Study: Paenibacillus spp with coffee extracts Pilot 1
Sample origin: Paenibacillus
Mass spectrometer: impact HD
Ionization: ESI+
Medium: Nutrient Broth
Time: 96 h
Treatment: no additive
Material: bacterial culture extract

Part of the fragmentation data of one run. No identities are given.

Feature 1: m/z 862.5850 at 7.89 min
157.0943 (6), 779.5288 (3), 779.8573 (3), 780.5571 (4), 798.8740 (2), 799.2062 (3), 799.5435 (2), 804.5430 (2), 813.5513 (7), 813.8828 (8), 814.2166 (7), 814.5550 (4), 833.2330 (3), 833.5625 (3), 835.5759 (5), 842.8973 (3), 843.2341 (4), 843.5682 (3), 858.5987 (3), 859.1038 (7), 859.5997 (4), 862.5829 (100)

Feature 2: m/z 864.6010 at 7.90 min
157.0938 (2), 779.8613 (1), 780.5587 (1), 813.5480 (2), 813.8848 (3), 814.2209 (2), 814.5529 (1), 835.5805 (6), 836.0806 (4), 836.5815 (1), 842.8975 (1), 843.2372 (1), 843.5688 (1), 847.5720 (1), 847.9089 (1), 862.2507 (23), 862.5847 (33), 862.9183 (29), 864.5999 (100)

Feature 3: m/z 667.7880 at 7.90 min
519.2595 (1), 647.4338 (3), 647.7670 (3), 648.1060 (40), 648.4411 (35), 648.7753 (21), 649.1085 (9), 649.4463 (3), 649.7852 (1), 664.4426 (2), 666.1020 (1), 667.7883 (100)

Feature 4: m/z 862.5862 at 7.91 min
157.0936 (5), 779.5261 (2), 779.8668 (3), 799.2096 (3), 799.5446 (3), 804.2069 (2), 813.5490 (9), 813.8844 (10), 814.2172 (8), 814.5523 (4), 832.9037 (2), 833.2328 (3), 833.5630 (3), 833.8914 (2), 835.5736 (2), 842.9024 (2), 843.2324 (3), 843.5680 (2), 859.1010 (7), 859.5600 (2), 859.6027 (4), 862.5840 (100)

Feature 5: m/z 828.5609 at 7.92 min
648.1056 (3), 648.4414 (3), 765.1904 (4), 765.5158 (3), 770.1804 (2), 774.8519 (3), 779.5231 (5), 779.8613 (10), 780.1951 (6), 780.5280 (4), 788.0219 (3), 788.2705 (2), 798.8771 (5), 799.2064 (8), 799.5369 (7), 799.8744 (3), 804.2046 (3), 804.5373 (4), 804.8749 (4), 809.7864 (2), 813.8867 (2), 828.5602 (100)

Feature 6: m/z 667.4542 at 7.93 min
117.0577 (1), 175.1091 (1), 505.3313 (1), 519.2578 (1), 647.4344 (2), 647.7689 (2), 648.1063 (24), 648.4400 (25), 648.7753 (14), 649.1071 (6), 649.4443 (2), 663.6871 (1), 663.7859 (1), 663.9380 (2), 664.1198 (1), 664.1830 (1), 664.4362 (1), 665.3485 (1), 667.4535 (100)

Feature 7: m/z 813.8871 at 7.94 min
648.1022 (4), 648.4444 (3), 648.7778 (2), 667.4554 (2), 760.1804 (2), 764.8535 (3), 765.1843 (3), 765.5164 (3), 765.8578 (2), 773.2629 (3), 773.7599 (2), 777.0166 (2), 789.5309 (4), 789.8685 (4), 790.2000 (3), 790.5374 (2), 794.2000 (3), 794.5339 (2), 794.8722 (2), 810.2955 (2), 810.5369 (2), 813.8859 (100)

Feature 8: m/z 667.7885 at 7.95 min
117.0571 (1), 409.2574 (1), 438.2824 (1), 447.2822 (1), 505.3293 (1), 647.7705 (1), 648.1060 (26), 648.4396 (21), 648.7746 (11), 649.1084 (5), 649.4400 (2), 664.4382 (1), 666.1114 (1), 667.7874 (100)

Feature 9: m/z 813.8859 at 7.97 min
648.1094 (3), 648.4378 (4), 648.7772 (2), 667.7838 (2), 751.2467 (2), 760.5135 (2), 760.8428 (2), 764.8500 (3), 765.1844 (3), 765.5183 (3), 773.2602 (2), 776.7624 (3), 777.0135 (2), 784.1973 (2), 784.5372 (2), 789.5318 (2), 789.8658 (4), 790.2115 (3), 794.5402 (2), 798.7747 (2), 810.5388 (2), 813.8851 (100)

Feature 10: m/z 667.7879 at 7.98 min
117.0577 (1), 389.2400 (1), 409.2622 (1), 647.7696 (1), 648.1056 (19), 648.4404 (17), 648.7749 (8), 649.1104 (4), 649.4442 (1), 666.1071 (1), 667.7875 (100)

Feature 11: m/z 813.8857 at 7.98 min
648.1053 (3), 648.4384 (3), 648.7753 (3), 667.4488 (2), 667.7859 (2), 750.5054 (2), 751.4877 (2), 760.1705 (2), 760.5138 (3), 764.8533 (3), 765.1830 (4), 765.5202 (3), 784.5289 (2), 784.8624 (2), 789.1945 (2), 789.5299 (5), 789.8633 (5), 790.2004 (3), 790.5356 (2), 794.2020 (2), 810.2164 (2), 813.8845 (100)

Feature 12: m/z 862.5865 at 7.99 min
157.0933 (12), 206.1168 (4), 215.1417 (5), 798.8741 (4), 799.2119 (6), 799.5374 (5), 804.2058 (3), 804.5417 (4), 804.8782 (3), 813.5499 (10), 813.8860 (12), 814.2182 (9), 814.5504 (5), 832.9005 (6), 833.2271 (6), 833.5701 (7), 833.9039 (4), 858.6003 (7), 859.1026 (13), 859.6011 (11), 860.1072 (5), 862.5833 (100)

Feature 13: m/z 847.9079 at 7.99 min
648.1047 (2), 648.4436 (2), 685.4374 (3), 765.1855 (2), 789.5243 (4), 789.8635 (4), 790.1972 (2), 794.8644 (2), 798.8748 (4), 799.2084 (6), 799.5406 (6), 799.8796 (2), 813.5514 (2), 818.5515 (2), 818.8865 (3), 819.2154 (2), 823.8949 (2), 828.2214 (5), 828.5627 (6), 828.8964 (3), 844.5370 (2), 847.9078 (100)

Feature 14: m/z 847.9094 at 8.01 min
667.4510 (2), 685.4376 (4), 784.8676 (2), 789.5314 (3), 789.8647 (4), 794.2109 (2), 794.5308 (2), 798.8777 (4), 799.2079 (6), 799.5406 (3), 799.8796 (3), 818.2204 (2), 818.5598 (2), 818.8895 (2), 819.2255 (3), 823.5493 (2), 823.8884 (2), 828.2227 (3), 828.5544 (3), 828.8937 (3), 844.5793 (3), 847.9095 (100)

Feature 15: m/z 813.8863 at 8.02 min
648.1074 (2), 667.4517 (4), 667.7884 (3), 751.2505 (2), 751.4993 (3), 760.1756 (3), 760.5137 (4), 760.8488 (3), 764.8543 (3), 765.1938 (4), 765.5176 (4), 776.7654 (3), 784.2027 (3), 784.5327 (3), 784.8669 (2), 789.5295 (5), 789.8683 (9), 790.1980 (4), 790.5378 (3), 794.5366 (3), 810.5267 (3), 813.8856 (100)

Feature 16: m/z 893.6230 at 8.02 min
813.5491 (3), 813.8870 (3), 814.2209 (3), 832.8972 (5), 833.2350 (7), 833.5681 (7), 833.9026 (4), 847.5763 (5), 847.9099 (8), 848.2448 (6), 848.5784 (3), 862.2495 (3), 862.5837 (6), 862.9186 (6), 864.6027 (33), 865.1031 (26), 865.6039 (11), 867.2558 (6), 867.5916 (7), 867.9255 (4), 868.2619 (3), 893.6227 (100)

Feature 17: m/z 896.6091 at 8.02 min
813.5561 (2), 813.8894 (3), 814.2217 (2), 833.2339 (3), 833.5659 (2), 847.5770 (5), 847.9089 (8), 848.2467 (6), 848.5792 (3), 864.6007 (47), 865.1042 (44), 865.6047 (23), 866.1063 (8), 867.2528 (3), 867.5894 (3), 893.6224 (97), 894.1248 (100), 894.6261 (57), 896.6077 (47)

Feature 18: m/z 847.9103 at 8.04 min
667.4493 (2), 667.7870 (2), 685.4395 (2), 686.4486 (2), 784.8721 (1), 789.5328 (2), 789.8685 (2), 790.1981 (3), 794.5350 (2), 798.8755 (4), 799.2083 (4), 799.5464 (5), 799.8773 (2), 818.5607 (2), 818.8854 (2), 819.2269 (2), 823.5543 (2), 824.2249 (2), 828.5603 (2), 828.8925 (3), 844.5717 (2), 847.9104 (100)

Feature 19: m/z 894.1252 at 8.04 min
813.5605 (2), 813.8891 (3), 832.8987 (7), 833.2351 (9), 833.5677 (6), 833.9023 (4), 834.2372 (2), 847.5738 (5), 847.9126 (6), 848.2406 (4), 848.5769 (3), 862.9181 (4), 863.2529 (2), 864.6016 (33), 865.1044 (26), 865.6061 (12), 866.1043 (3), 867.2552 (3), 867.5934 (5), 867.9240 (4), 868.2545 (2), 894.1252 (100)

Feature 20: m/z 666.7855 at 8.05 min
117.0573 (3), 175.1075 (3), 186.0983 (3), 371.2336 (2), 389.2442 (4), 409.2604 (3), 438.2823 (3), 447.2872 (3), 496.3231 (3), 505.3335 (2), 525.3444 (2), 554.3701 (2), 621.4208 (2), 648.1058 (26), 648.4424 (25), 648.7753 (13), 649.1116 (4), 663.1160 (3), 663.4447 (4), 663.7828 (2), 663.9375 (2), 666.7822 (100)

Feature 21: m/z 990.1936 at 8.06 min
117.0565 (1), 864.6008 (2), 865.1050 (2), 881.5925 (1), 881.9396 (1), 882.2702 (1), 930.2997 (4), 930.6320 (6), 930.9655 (5), 931.3030 (4), 931.6404 (1), 945.3053 (2), 945.6368 (1), 960.6715 (7), 961.1727 (5), 961.6744 (2), 964.3183 (2), 964.6529 (2), 964.9924 (2), 965.3154 (1), 988.6832 (13), 990.1934 (100)

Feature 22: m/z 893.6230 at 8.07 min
813.5514 (2), 813.8840 (2), 832.8962 (5), 833.2344 (6), 833.5672 (7), 833.9032 (3), 847.5787 (5), 847.9101 (4), 848.2449 (4), 848.5789 (2), 862.5826 (3), 862.9191 (2), 863.2527 (2), 864.6006 (15), 865.1016 (10), 865.6046 (4), 866.9219 (3), 867.2553 (6), 867.5924 (5), 867.9226 (4), 868.2576 (2), 893.6219 (100)

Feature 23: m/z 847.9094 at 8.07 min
667.4587 (2), 667.7859 (2), 668.1191 (2), 685.4371 (4), 686.4378 (2), 789.5322 (2), 789.8625 (2), 790.2005 (2), 798.8735 (5), 799.2139 (6), 799.5425 (4), 799.8746 (2), 802.5353 (2), 818.2192 (3), 818.5518 (3), 818.8958 (3), 819.2282 (3), 823.5546 (3), 823.8932 (2), 828.5552 (3), 845.2170 (2), 847.9092 (100)

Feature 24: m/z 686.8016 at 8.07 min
603.4088 (1), 657.7701 (1), 662.7753 (1), 663.1186 (1), 666.7838 (6), 667.1165 (5), 667.4523 (48), 667.6905 (2), 667.7889 (41), 668.1238 (26), 668.4575 (12), 668.7909 (4), 669.1272 (1), 682.7952 (1), 683.1302 (6), 683.4646 (4), 683.8030 (1), 684.1345 (1), 686.8013 (100)

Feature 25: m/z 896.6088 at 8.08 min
832.8943 (2), 833.2332 (3), 833.5679 (2), 847.5775 (4), 847.9111 (6), 848.2454 (3), 848.5776 (2), 864.6022 (15), 865.1017 (14), 865.6060 (9), 866.1057 (2), 866.9202 (2), 867.2611 (3), 867.5895 (3), 867.9259 (2), 893.6229 (97), 894.1240 (100), 894.6265 (61), 896.6082 (32)

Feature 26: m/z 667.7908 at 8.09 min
117.0575 (1), 648.1083 (1), 648.4425 (1), 648.7775 (1), 667.7906 (100)

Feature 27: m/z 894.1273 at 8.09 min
157.0943 (1), 832.9010 (6), 833.2347 (9), 833.5698 (6), 833.9045 (3), 834.2368 (1), 847.5765 (3), 847.9113 (5), 848.2441 (3), 848.5757 (1), 862.9227 (1), 864.6039 (8), 865.1071 (7), 865.6047 (3), 866.9247 (2), 867.2567 (3), 867.5936 (4), 867.9267 (3), 868.2615 (2), 892.2630 (1), 892.6109 (2), 894.1266 (100)

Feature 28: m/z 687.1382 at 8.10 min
666.7836 (4), 667.1165 (4), 667.4554 (47), 667.7894 (41), 668.1237 (19), 668.4572 (9), 668.7941 (4), 669.1209 (1), 683.4670 (1), 683.8027 (1), 685.4389 (43), 687.1377 (100)

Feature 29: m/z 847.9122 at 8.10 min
667.4565 (4), 667.7924 (4), 685.4379 (4), 686.4386 (2), 784.2042 (2), 784.5339 (3), 789.8671 (2), 794.5409 (2), 798.8757 (5), 799.2133 (8), 799.5492 (5), 799.8818 (4), 802.2863 (3), 802.5316 (2), 818.2280 (3), 818.5602 (4), 818.9003 (3), 819.2302 (2), 823.5549 (3), 823.8943 (3), 844.5798 (2), 847.9100 (100)

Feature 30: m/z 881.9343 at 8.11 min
667.7946 (3), 798.8743 (3), 799.2093 (2), 799.5451 (4), 818.2241 (2), 818.5598 (3), 823.5574 (2), 823.8971 (2), 832.9023 (6), 833.2391 (12), 833.5689 (7), 833.9012 (5), 834.2390 (2), 852.2518 (2), 852.5751 (2), 852.9129 (2), 853.2449 (2), 862.2513 (4), 862.5909 (3), 862.9203 (3), 878.5954 (2), 881.9343 (100)

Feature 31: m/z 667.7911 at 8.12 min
648.1079 (1), 667.7908 (100)

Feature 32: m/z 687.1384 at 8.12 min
496.3222 (1), 666.7796 (2), 667.1208 (3), 667.4556 (43), 667.7907 (38), 668.1250 (19), 668.4581 (8), 668.7942 (3), 683.4698 (1), 685.4398 (38), 687.1390 (100)

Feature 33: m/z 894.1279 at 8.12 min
157.0941 (2), 832.9025 (5), 833.2350 (7), 833.5704 (5), 833.9051 (3), 834.2391 (1), 838.5689 (1), 847.5807 (2), 847.9107 (3), 848.2458 (2), 864.6075 (2), 865.0992 (2), 865.6046 (1), 866.9245 (1), 867.2608 (3), 867.5917 (4), 867.9277 (4), 868.2607 (1), 868.5969 (1), 891.9427 (1), 892.6075 (1), 894.1272 (100)

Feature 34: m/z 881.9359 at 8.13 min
667.4608 (2), 667.7864 (3), 798.8798 (2), 799.2102 (4), 799.5501 (2), 818.2291 (2), 818.5584 (3), 818.8876 (2), 823.5557 (3), 823.8986 (2), 832.8971 (7), 833.2350 (11), 833.5734 (7), 833.9021 (4), 838.5668 (2), 852.2424 (2), 852.5880 (3), 852.9168 (4), 862.2524 (3), 862.5872 (3), 862.9240 (2), 881.9355 (100)

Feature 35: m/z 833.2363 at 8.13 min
667.4573 (5), 667.7883 (5), 668.1215 (3), 685.4382 (4), 687.1420 (2), 775.1949 (3), 776.7693 (2), 779.5296 (2), 784.5398 (4), 787.7764 (3), 788.2745 (2), 791.2812 (2), 791.5292 (3), 808.8760 (3), 809.2173 (4), 809.5503 (3), 813.0425 (2), 813.2911 (4), 813.5525 (5), 813.8921 (4), 814.2198 (2), 833.2352 (100)

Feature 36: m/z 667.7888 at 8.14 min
117.0571 (1), 389.2440 (1), 667.7886 (100)

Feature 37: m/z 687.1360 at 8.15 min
117.0567 (1), 666.7807 (1), 667.1192 (1), 667.1979 (1), 667.4531 (34), 667.7877 (29), 668.1227 (17), 668.4578 (6), 668.7929 (2), 669.1256 (1), 685.4369 (33), 687.1357 (100)

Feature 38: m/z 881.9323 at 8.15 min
667.4495 (2), 667.7863 (2), 798.8818 (3), 799.2011 (3), 799.5440 (3), 818.2218 (3), 818.5582 (4), 818.8933 (3), 823.5529 (2), 823.8909 (3), 824.2238 (2), 832.9011 (6), 833.2288 (10), 833.5649 (5), 833.8989 (4), 834.2353 (2), 852.2462 (4), 852.5808 (4), 852.9136 (2), 862.5806 (2), 862.9180 (2), 881.9314 (100)

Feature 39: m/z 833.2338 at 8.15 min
667.4537 (6), 667.7911 (5), 668.1186 (3), 668.4575 (3), 685.4418 (5), 686.4391 (2), 686.8013 (2), 687.1398 (3), 779.8677 (2), 784.2009 (3), 784.5341 (3), 791.2779 (3), 791.5267 (2), 808.8780 (3), 809.2132 (4), 809.5479 (3), 813.0388 (3), 813.2899 (3), 813.5446 (5), 813.8909 (3), 829.5506 (2), 833.2341 (100)

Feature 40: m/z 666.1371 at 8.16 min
117.0574 (63), 157.0748 (38), 175.1062 (43), 186.0995 (37), 313.1858 (61), 380.2379 (45), 389.2424 (100), 409.2605 (73), 409.7582 (34), 438.2807 (76), 447.2871 (80), 467.3013 (55), 496.3257 (65), 496.8271 (43), 505.3330 (57), 525.3483 (39), 554.3698 (42), 563.3743 (47), 621.4175 (59), 662.7781 (88), 663.1174 (60), 663.4412 (56)

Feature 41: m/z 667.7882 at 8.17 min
447.2867 (1), 667.7876 (100)

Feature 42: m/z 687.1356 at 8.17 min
667.4534 (28), 667.7887 (23), 668.1220 (12), 668.4557 (5), 668.7889 (2), 685.4362 (50), 687.1352 (100)

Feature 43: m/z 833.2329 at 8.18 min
667.4568 (5), 667.7858 (3), 668.1207 (3), 685.4357 (11), 686.4407 (5), 779.5191 (3), 779.8669 (2), 784.1990 (2), 784.5376 (4), 784.8728 (3), 787.7789 (2), 791.2762 (3), 791.5249 (2), 808.8784 (4), 809.2117 (6), 809.5513 (3), 809.8828 (2), 813.2866 (3), 813.5416 (4), 813.7936 (3), 813.8829 (3), 833.2317 (100)

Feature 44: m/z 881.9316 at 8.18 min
667.4481 (2), 667.7871 (4), 668.1187 (2), 798.8702 (2), 799.2096 (2), 818.2241 (3), 818.5570 (3), 818.8890 (3), 823.5470 (3), 823.8914 (3), 824.2156 (2), 824.5527 (2), 832.8977 (7), 833.2323 (11), 833.5640 (5), 833.9026 (5), 838.8119 (2), 852.2484 (3), 852.5797 (6), 852.9100 (4), 853.2484 (3), 881.9310 (100)

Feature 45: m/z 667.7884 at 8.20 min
389.2410 (1), 438.2821 (1), 447.2848 (1), 496.3276 (1), 667.7880 (100)

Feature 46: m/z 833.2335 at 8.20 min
667.4510 (5), 667.7891 (4), 668.1180 (2), 685.4357 (23), 686.4363 (10), 686.7971 (3), 687.1335 (2), 687.4588 (4), 779.8618 (3), 784.2014 (4), 784.5331 (5), 787.7791 (2), 791.2800 (3), 791.5277 (2), 808.8799 (5), 809.2147 (4), 809.5477 (4), 813.2833 (2), 813.5448 (4), 830.2006 (2), 830.5390 (2), 833.2331 (100)

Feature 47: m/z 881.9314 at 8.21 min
667.4522 (2), 667.7894 (3), 687.1395 (3), 818.2208 (5), 818.5584 (6), 818.8904 (4), 819.2288 (3), 823.5509 (2), 823.8883 (3), 824.2217 (3), 832.8959 (7), 833.2324 (10), 833.5726 (7), 833.8997 (3), 839.0562 (2), 839.3018 (2), 852.2463 (4), 852.5830 (6), 852.9056 (5), 853.2485 (3), 853.5818 (2), 881.9316 (100)

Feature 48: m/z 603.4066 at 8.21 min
104.9569 (1), 157.0937 (2), 184.8654 (1), 186.9707 (2), 268.9837 (1), 271.9538 (1), 519.2562 (9), 520.2617 (3), 589.7274 (1), 590.0604 (1), 599.7434 (1), 600.0828 (1), 600.4113 (1), 601.5588 (2), 603.4066 (100)

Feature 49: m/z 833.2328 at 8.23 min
667.4566 (5), 667.7899 (4), 685.4367 (43), 686.4389 (18), 686.8016 (4), 687.1377 (3), 687.4575 (5), 779.5302 (3), 779.8640 (2), 784.1967 (2), 784.5299 (4), 784.8682 (4), 791.0224 (3), 791.2745 (5), 791.5240 (5), 791.7852 (3), 808.8758 (4), 809.2115 (5), 809.5483 (4), 809.8862 (3), 813.5430 (4), 833.2335 (100)

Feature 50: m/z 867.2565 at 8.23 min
667.4547 (3), 667.7881 (2), 687.1414 (2), 784.5376 (2), 808.8773 (2), 809.2161 (3), 818.2253 (4), 818.5534 (6), 818.8887 (4), 819.2211 (2), 837.9078 (2), 838.5669 (2), 843.2322 (2), 843.5724 (2), 847.5724 (4), 847.9075 (4), 848.2478 (4), 848.5795 (2), 864.5983 (9), 865.1001 (9), 865.6046 (13), 867.2557 (100)

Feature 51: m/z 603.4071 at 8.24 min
99.0422 (1), 104.9566 (3), 157.0954 (2), 172.9508 (1), 176.0397 (1), 186.9701 (2), 268.9835 (1), 371.2318 (1), 452.4255 (1), 519.2569 (7), 520.2589 (3), 589.3857 (1), 590.0579 (1), 590.4044 (1), 600.0692 (1), 600.4001 (1), 601.4766 (1), 601.5523 (2), 603.4059 (100)

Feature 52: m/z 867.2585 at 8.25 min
667.7955 (2), 686.7990 (2), 687.1357 (2), 687.4687 (2), 808.8888 (3), 809.2157 (4), 809.5506 (2), 813.8962 (2), 818.2251 (6), 818.5599 (5), 818.8929 (5), 819.2264 (2), 837.5709 (2), 837.9050 (2), 838.5760 (2), 842.9053 (2), 847.9158 (3), 863.5887 (2), 864.6014 (7), 865.1030 (9), 865.6075 (15), 867.2582 (100)

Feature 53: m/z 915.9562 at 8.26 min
172.9536 (3), 186.9714 (4), 254.9654 (7), 833.2333 (5), 833.5665 (4), 852.2429 (4), 852.5848 (8), 852.9203 (4), 857.9116 (3), 866.9236 (11), 867.2588 (18), 867.5933 (13), 867.9277 (8), 886.2682 (3), 886.6038 (7), 886.9377 (7), 887.2664 (4), 912.6378 (3), 912.8872 (4), 913.1422 (5), 913.3801 (3), 915.9568 (100)

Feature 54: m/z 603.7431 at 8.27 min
104.9574 (1), 157.0935 (2), 172.9563 (1), 176.0410 (1), 186.9745 (2), 196.9725 (1), 254.9677 (1), 371.2320 (1), 437.1904 (1), 519.2572 (10), 520.2620 (4), 589.3986 (1), 601.5586 (1), 603.7423 (100)

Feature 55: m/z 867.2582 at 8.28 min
685.4404 (2), 686.8041 (3), 687.1395 (3), 784.5356 (2), 809.5523 (2), 813.5508 (2), 818.2254 (6), 818.5644 (6), 818.8925 (4), 819.2255 (2), 827.8038 (3), 828.0509 (2), 828.3051 (2), 837.9110 (2), 838.2426 (2), 847.5685 (2), 864.3259 (2), 864.5968 (9), 864.8312 (2), 865.1012 (7), 865.6116 (16), 867.2576 (100)

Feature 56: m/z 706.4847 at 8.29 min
495.2660 (2), 551.3278 (4), 552.3282 (2), 607.3926 (6), 663.4565 (6), 664.4626 (3), 686.1298 (6), 686.4672 (8), 686.8013 (56), 687.1377 (56), 687.4725 (26), 687.8041 (12), 688.1401 (5), 692.7142 (2), 702.8187 (3), 703.4678 (6), 703.7179 (7), 703.9677 (6), 704.2199 (7), 704.4662 (4), 704.8049 (2), 706.4854 (100)

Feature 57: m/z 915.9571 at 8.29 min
186.9709 (4), 254.9662 (7), 685.4313 (3), 686.8060 (4), 687.1439 (3), 832.8965 (4), 833.2301 (4), 852.2507 (6), 852.5801 (7), 852.9201 (5), 853.2451 (4), 866.9237 (10), 867.2592 (14), 867.5925 (13), 867.9282 (8), 886.2722 (6), 886.6039 (6), 886.9337 (4), 912.8896 (5), 913.1343 (4), 913.3992 (4), 915.9562 (100)

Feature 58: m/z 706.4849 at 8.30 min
495.2651 (2), 551.3281 (3), 607.3935 (5), 608.3987 (2), 663.4550 (5), 664.4609 (2), 686.1294 (5), 686.4659 (4), 686.8016 (49), 687.1372 (41), 687.4705 (25), 687.8048 (10), 688.1396 (4), 692.7138 (3), 702.8148 (2), 703.1493 (2), 703.4661 (5), 703.7214 (5), 703.9713 (6), 704.2215 (4), 704.4694 (2), 706.4854 (100)

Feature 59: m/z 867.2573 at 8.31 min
685.4371 (3), 686.8015 (3), 687.1371 (4), 784.5397 (2), 808.8784 (2), 809.2109 (2), 813.5524 (3), 813.8909 (2), 818.2211 (6), 818.5638 (7), 818.8962 (4), 819.2212 (2), 827.5544 (2), 828.0546 (2), 837.9058 (4), 838.2338 (3), 838.5679 (3), 864.3259 (2), 864.5955 (8), 865.0972 (5), 865.6083 (18), 867.2589 (100)

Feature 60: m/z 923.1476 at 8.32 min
685.4350 (2), 687.1357 (2), 866.9232 (14), 867.2559 (18), 867.5912 (15), 867.9264 (6), 868.2587 (3), 872.2590 (1), 893.6262 (5), 894.1279 (5), 894.6308 (2), 900.9449 (8), 901.2828 (11), 901.6149 (10), 901.9518 (6), 902.2839 (2), 920.2932 (9), 920.6277 (13), 920.9622 (12), 921.2968 (7), 921.6237 (4), 923.1460 (100)

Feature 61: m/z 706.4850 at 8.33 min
495.2675 (2), 551.3264 (3), 607.3900 (4), 608.3953 (2), 663.4559 (4), 664.4606 (2), 686.1347 (3), 686.4680 (3), 686.8026 (39), 687.1368 (34), 687.4714 (18), 687.8062 (8), 688.1400 (3), 688.4784 (1), 702.8151 (2), 703.4678 (2), 703.7179 (2), 703.9692 (2), 704.2211 (2), 704.4736 (1), 704.8117 (1), 706.4846 (100)

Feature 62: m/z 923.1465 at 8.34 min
157.0944 (2), 685.4442 (2), 866.9265 (8), 867.2562 (12), 867.5917 (8), 867.9265 (5), 868.2590 (2), 872.2625 (1), 893.6263 (2), 894.1261 (2), 900.9460 (8), 901.2789 (9), 901.6163 (9), 901.9474 (6), 902.2858 (2), 902.6159 (2), 920.2919 (7), 920.6280 (11), 920.9589 (10), 921.2972 (6), 921.6287 (4), 923.1475 (100)

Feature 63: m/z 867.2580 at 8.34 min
685.4401 (3), 686.8031 (3), 687.1348 (4), 687.4647 (2), 803.5435 (2), 809.2146 (2), 818.2305 (5), 818.5546 (6), 818.8845 (4), 819.2240 (2), 827.8018 (2), 828.0513 (3), 837.9107 (4), 838.2420 (3), 842.9033 (3), 843.2385 (3), 847.9038 (2), 864.5911 (7), 864.8341 (2), 865.0975 (6), 865.6075 (18), 867.2588 (100)
